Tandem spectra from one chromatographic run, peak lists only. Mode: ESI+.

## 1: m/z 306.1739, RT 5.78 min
# MAJOR, >25%
136.9222 154.9333 172.9441
# MINOR, <25%
190.9545 243.1610 156.9292 138.9201 110.0696

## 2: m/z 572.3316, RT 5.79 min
# MAJOR, >25%
289.1466 311.1290 120.9574 142.9391
# MINOR, <25%
290.1512 329.1389 291.1411 122.9518

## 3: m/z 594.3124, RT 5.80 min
# MAJOR, >25%
311.1293
# MINOR, <25%
142.9395 312.1305 329.1399 313.1260

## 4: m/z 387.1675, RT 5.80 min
# MAJOR, >25%
136.9224 154.9335 172.9441 323.1231
# MINOR, <25%
341.1335 190.9548 305.1109 359.1459 138.9174 324.1237 210.8920 306.1139 156.9304

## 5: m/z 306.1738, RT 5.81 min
# MAJOR, >25%
136.9221 154.9336 190.9541
# MINOR, <25%
172.9422 138.9196 241.1516 208.9701 105.0706

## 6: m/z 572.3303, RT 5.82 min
# MAJOR, >25%
311.1293 289.1467 120.9575
# MINOR, <25%
290.1500 142.9402 291.1446 307.1539 329.1413 138.9678

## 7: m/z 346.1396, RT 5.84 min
# MAJOR, >25%
136.9227 154.9332 172.9440
# MINOR, <25%
190.9546 341.1363 323.1218 138.9203 261.1769 156.9294 241.2391 305.1120 243.1656 240.2361 208.9648 307.1121

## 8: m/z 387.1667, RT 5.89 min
# MAJOR, >25%
136.9226 154.9340 172.9442 341.1340
# MINOR, <25%
323.1225 305.1115 190.9549 359.1465 261.1775 272.8381 225.1547 342.1363 243.1662 156.9318 306.1167

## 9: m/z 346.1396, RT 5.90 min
# MAJOR, >25%
136.9229 154.9334 172.9444
# MINOR, <25%
190.9548 323.1253 341.1325 156.9295 243.1627 305.1117

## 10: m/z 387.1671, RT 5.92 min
# MAJOR, >25%
136.9232 154.9340 172.9445
# MINOR, <25%
190.9547 341.1351 305.1129 323.1225 359.1438 138.9203 324.1276 342.1389 261.1765 208.9640 156.9300

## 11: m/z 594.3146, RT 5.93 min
# MAJOR, >25%
311.1298
# MINOR, <25%
142.9399 312.1334 313.1265 329.1399

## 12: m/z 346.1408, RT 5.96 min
# MAJOR, >25%
136.9239 154.9338 172.9446
# MINOR, <25%
190.9552 323.1220 341.1346 138.9191 243.1646 241.2355 208.9673 174.9417

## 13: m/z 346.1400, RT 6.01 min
# MAJOR, >25%
136.9230 154.9333 190.9550 172.9449
# MINOR, <25%
305.1113 138.9215 323.1211 341.1359 243.1618 225.1505 240.2367 174.9530

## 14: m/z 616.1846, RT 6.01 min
# MAJOR, >25%
616.1840 557.1699
# MINOR, <25%
311.1351 540.0070 558.1722 142.9401 614.1890 341.1329 195.9627 475.9935 393.9762 323.1216 312.1343 413.9829

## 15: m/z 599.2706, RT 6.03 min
# MAJOR, >25%
311.1301
# MINOR, <25%
142.9396 312.1330 313.1267 599.2707 314.1284 329.1447

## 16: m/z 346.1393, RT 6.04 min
# MAJOR, >25%
136.9232 154.9338 172.9454
# MINOR, <25%
190.9567 240.2346 261.1754 341.1335 202.1129 305.1120 278.2822

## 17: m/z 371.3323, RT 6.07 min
# MAJOR, >25%
268.2669
# MINOR, <25%
269.2693 142.9393 311.1291 227.1884

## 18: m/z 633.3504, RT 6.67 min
# MAJOR, >25%
339.1612
# MINOR, <25%
142.9399 340.1651 357.1724

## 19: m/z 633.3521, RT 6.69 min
# MAJOR, >25%
339.1611
# MINOR, <25%
340.1639 142.9399 341.1608 357.1701

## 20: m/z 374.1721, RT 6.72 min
# MAJOR, >25%
136.9229 154.9324 172.9442 190.9568
# MINOR, <25%
369.1674 333.1440 351.1518 174.9419 253.1862 138.9207 271.1942 140.9133 269.2774 267.1990

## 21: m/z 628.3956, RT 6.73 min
# MAJOR, >25%
339.1611 317.1788 120.9575
# MINOR, <25%
142.9391 318.1827 351.1889 122.9531 319.1800 340.1655 365.3096

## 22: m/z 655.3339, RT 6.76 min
# MAJOR, >25%
339.1617
# MINOR, <25%
340.1641 341.1593 142.9395 655.3312 357.1726

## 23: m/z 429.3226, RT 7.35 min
# MAJOR, >25%
429.3227
# MINOR, <25%
324.3289 311.2987 325.3337 427.2139 343.2276 337.2075 355.2148 417.3152 373.2346 371.1914 85.0285 258.0463 118.9238

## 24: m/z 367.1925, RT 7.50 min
# MAJOR, >25%
142.9390 367.1935
# MINOR, <25%
184.0725

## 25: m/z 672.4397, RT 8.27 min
# MAJOR, >25%
672.4391
# MINOR, <25%
144.0778 177.1133 133.0857 89.0609 210.1195 282.2855 221.1426 283.2627 313.2807 264.2695 377.2112 577.5241 586.6274 120.9653

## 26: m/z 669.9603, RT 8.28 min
# MAJOR, >25%
133.0865 177.1143 144.0784 188.1049 89.0600 166.0907 221.1405 138.0547 333.1885 264.2695

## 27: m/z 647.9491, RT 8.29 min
# MAJOR, >25%
133.0872 89.0601 166.0922
# MINOR, <25%
177.1125 375.2061 262.1382 188.1067

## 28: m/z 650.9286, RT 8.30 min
# MAJOR, >25%
650.9297 647.4772 648.4764
# MINOR, <25%
177.1113 133.0858

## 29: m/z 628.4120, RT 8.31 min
# MAJOR, >25%
628.4118
# MINOR, <25%
133.0860 177.1129 89.0600 144.0790 613.4530 232.1329 613.3455 289.1729 287.1458

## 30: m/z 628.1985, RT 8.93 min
# MAJOR, >25%
355.0730 223.0650 299.0641 356.0723 225.0445 285.0113
# MINOR, <25%
281.0528 359.0310 267.0021 357.0712 371.1033 300.0647 286.0114 429.0916 341.0207 224.0663 372.1036 287.0079 297.0838 207.0330 167.0556 226.0448

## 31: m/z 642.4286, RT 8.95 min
# MAJOR, >25%
642.4290
# MINOR, <25%
133.0868 177.1129 639.4558 89.0612 377.2133 166.0917 333.1874 640.4589 188.1012 289.1643 391.3085 144.0770 283.2599 570.3256 137.0102 640.4101 331.1795 421.2398

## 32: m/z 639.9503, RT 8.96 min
# MAJOR, >25%
89.0598 133.0856 166.0922 311.2962 144.0784 188.1037 177.1130 283.2705 333.1917 361.2337 637.1344 422.2535

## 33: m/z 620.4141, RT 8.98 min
# MAJOR, >25%
620.4141
# MINOR, <25%
617.4782 540.0105 618.4782 477.9919 393.9773 558.0210 339.2559 476.0049 177.1131 455.9899 413.9842 133.0860 289.9489 89.0610 144.0779 415.9820 541.0205 331.9574 337.2393 457.9874 290.9322

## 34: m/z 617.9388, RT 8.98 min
# MAJOR, >25%
540.0115 264.2703 339.2531 138.0541 558.0238 477.9945 337.2354 340.2553 265.2732 177.1124
# MINOR, <25%
415.9769 166.0912 282.2798 393.9698 455.9868 615.4598 144.0741 133.0884 89.0601 476.0047 615.5894 311.9539

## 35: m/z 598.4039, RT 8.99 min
# MAJOR, >25%
598.4013
# MINOR, <25%
177.1122 166.0900 577.4833 133.0876 89.0610 109.1027 144.0770 377.2125 279.2356 97.1022 307.2618 333.1866 405.3735 559.4797 263.2417 421.2448 417.3665 203.1302 139.1134 305.2475 596.8232

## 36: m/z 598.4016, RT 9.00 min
# MAJOR, >25%
598.4021
# MINOR, <25%
133.0863 121.1010 559.4775 435.3459 89.0606 177.1145 279.2322 577.4759 139.1142 107.0865 560.4955 135.1192 85.1020 188.1033 184.0746 175.1483 405.3798 463.2520 339.2477 479.3310 161.1346

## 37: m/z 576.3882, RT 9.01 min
# MAJOR, >25%
576.3881
# MINOR, <25%
133.0865 478.3327 144.0765 377.2261 166.0907 95.0867 573.4465 89.0613 177.1131 569.3148 85.1017 419.2348 559.4740 573.4919 109.1009 93.0720 375.1989 309.1945 525.2991 165.1655 121.1032

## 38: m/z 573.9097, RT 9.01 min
# MAJOR, >25%
144.0778 133.0867 177.1143 478.3344 377.2173 89.0599 333.1877 93.0699 569.3176 166.0905 471.3339 109.1001
# MINOR, <25%
81.0700 543.3973 107.0848 516.3726 529.3686 421.2462

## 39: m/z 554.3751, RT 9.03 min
# MAJOR, >25%
554.3748
# MINOR, <25%
551.6364 552.6398 133.0874 89.0595 144.0782 177.1141 166.0948 550.6244 377.2213 525.2916 551.3270 551.5200 188.1073 551.3830

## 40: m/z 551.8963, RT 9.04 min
# MAJOR, >25%
133.0865 525.2910 144.0768 377.2185 89.0619 333.1948 499.3743 177.1119

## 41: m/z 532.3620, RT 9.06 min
# MAJOR, >25%
532.3613
# MINOR, <25%
144.0781 177.1129 89.0599 133.0876 530.4254 95.0892 282.2802 188.1049 181.0839

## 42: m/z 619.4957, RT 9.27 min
# MAJOR, >25%
619.4952 339.2531 540.0125
# MINOR, <25%
340.2573 558.0211 477.9910 617.4800 393.9715 475.9898 455.9885 331.9555 337.2422 413.9794 415.9738 457.9828 541.0150 333.9446 289.9508 373.9734 616.5864 617.4257 338.2370

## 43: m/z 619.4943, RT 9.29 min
# MAJOR, >25%
619.4939 339.2529 540.0078
# MINOR, <25%
340.2554 558.0278 477.9929 617.4800 475.9945 455.9875 415.9753 337.2357 616.5790 393.9752 541.0096 616.4642 331.9570 164.9207 353.9572 478.9891 413.9909 329.9662 371.9687

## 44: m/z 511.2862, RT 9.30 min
# MAJOR, >25%
142.9390
# MINOR, <25%
256.2657 160.9517 283.2632 107.0854

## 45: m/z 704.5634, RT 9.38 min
# MAJOR, >25%
563.5429 184.0742 355.0721 564.5459 339.2911 356.0742
# MINOR, <25%
223.0647 371.1027 299.0633 359.0307 285.0113 429.0917 357.0709 341.0199 225.0446 266.9999 281.0510 565.5496 430.0935 340.2921 297.0821 300.0663

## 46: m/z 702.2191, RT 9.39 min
# MAJOR, >25%
355.0717 356.0728 223.0655 359.0300 299.0641 563.5424 429.0912 285.0110
# MINOR, <25%
371.1041 184.0746 281.0540 357.0705 341.0201 266.9998 225.0458 360.0318 564.5467 430.0926 339.2912 149.0454 224.0638 300.0643

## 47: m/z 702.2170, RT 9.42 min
# MAJOR, >25%
563.5412 355.0720 184.0742 359.0311 564.5485 223.0643 299.0635 285.0103 356.0735
# MINOR, <25%
339.2915 371.1041 281.0541 357.0684 429.0908 341.0188 267.0000 225.0446 73.0475 360.0282 430.0912 149.0458 300.0663

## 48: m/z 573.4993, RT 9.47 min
# MAJOR, >25%
573.4992
# MINOR, <25%
571.4794 95.0862 121.1060 123.1195

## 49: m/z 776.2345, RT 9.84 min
# MAJOR, >25%
355.0718 184.0742 356.0729 299.0638 359.0311 371.1032 223.0648
# MINOR, <25%
429.0920 357.0714 285.0115 281.0529 341.0199 372.1044 300.0643 149.0456 360.0316 267.0000 225.0443 430.0915 445.1225 297.0844 282.0530

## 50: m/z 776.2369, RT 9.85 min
# MAJOR, >25%
184.0741 355.0713 359.0304 356.0728 299.0637
# MINOR, <25%
223.0658 371.1024 357.0703 429.0908 281.0524 341.0215 285.0115 372.1062 300.0651 267.0004 774.6379 225.0442 430.0916 149.0468 185.0779 445.1210 591.5377

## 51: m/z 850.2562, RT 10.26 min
# MAJOR, >25%
355.0714 371.1035 356.0728 299.0629 359.0305
# MINOR, <25%
429.0904 357.0702 223.0649 281.0521 285.0109 341.0201 372.1026 445.1214 297.0839 430.0905 300.0647 360.0327 373.0989 149.0451 225.0436 267.0006 342.0209

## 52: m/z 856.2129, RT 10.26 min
# MAJOR, >25%
856.2095 357.0700 356.0722
# MINOR, <25%
355.0717 358.0682 359.0311 373.1024 371.1022 223.0654 299.0669 301.0603 431.0905 281.0518 361.0287 225.0630 343.0174 285.0098 372.1042 360.0327 300.0662 359.0670 341.0202

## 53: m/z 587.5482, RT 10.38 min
# MAJOR, >25%
587.5524
# MINOR, <25%
80.9483 184.8846 196.8656 585.4835

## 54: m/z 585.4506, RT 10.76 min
# MAJOR, >25%
585.4523
# MINOR, <25%
529.3870 530.3934 299.1257

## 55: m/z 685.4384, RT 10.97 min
# MAJOR, >25%
685.4389

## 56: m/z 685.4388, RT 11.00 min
# MAJOR, >25%
685.4388

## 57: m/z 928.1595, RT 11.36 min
# MAJOR, >25%
928.1625
# MINOR, <25%
309.2799 310.2825 266.2576 926.6467

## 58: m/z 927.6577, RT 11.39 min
# MAJOR, >25%
927.6595 309.2809
# MINOR, <25%
310.2853 925.6750 925.1782 265.2481

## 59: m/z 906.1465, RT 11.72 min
# MAJOR, >25%
906.1472
# MINOR, <25%
309.2797 310.2804 903.6685

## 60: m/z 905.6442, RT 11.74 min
# MAJOR, >25%
905.6448
# MINOR, <25%
309.2810 310.2860 109.1020 903.6783

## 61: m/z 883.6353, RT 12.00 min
# MAJOR, >25%
883.6285
# MINOR, <25%
309.2783 310.2823 216.9230 265.2535 226.9534

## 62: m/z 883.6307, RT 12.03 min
# MAJOR, >25%
883.6307
# MINOR, <25%
309.2789 216.9250 226.9518 310.2824 90.9793

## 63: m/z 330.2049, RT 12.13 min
# MAJOR, >25%
165.1141 124.0871 148.0876 207.1242
# MINOR, <25%
230.1422 166.0986 166.1139 83.0605 125.0902 189.1132 231.1250 107.0605 190.0965 149.0882

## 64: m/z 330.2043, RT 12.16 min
# MAJOR, >25%
124.0872 165.1131 148.0867 207.1229
# MINOR, <25%
230.1417 189.1144 231.1279 166.1020 218.8716 125.0924 149.0702 172.0910 149.0921 254.8683 240.2669

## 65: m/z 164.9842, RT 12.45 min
# MAJOR, >25%
84.9600
# MINOR, <25%
72.9377 102.9709 113.9651

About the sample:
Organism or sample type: Homo sapiens
Instrument: maXis
Preparation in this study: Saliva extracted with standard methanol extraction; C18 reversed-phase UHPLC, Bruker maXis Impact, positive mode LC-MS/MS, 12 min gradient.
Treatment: after tooth brushing
Material: saliva
Time: time point 8
Extract: methanol
Data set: SEED - Saliva Metabolomics
Tags: SEED, Saliva
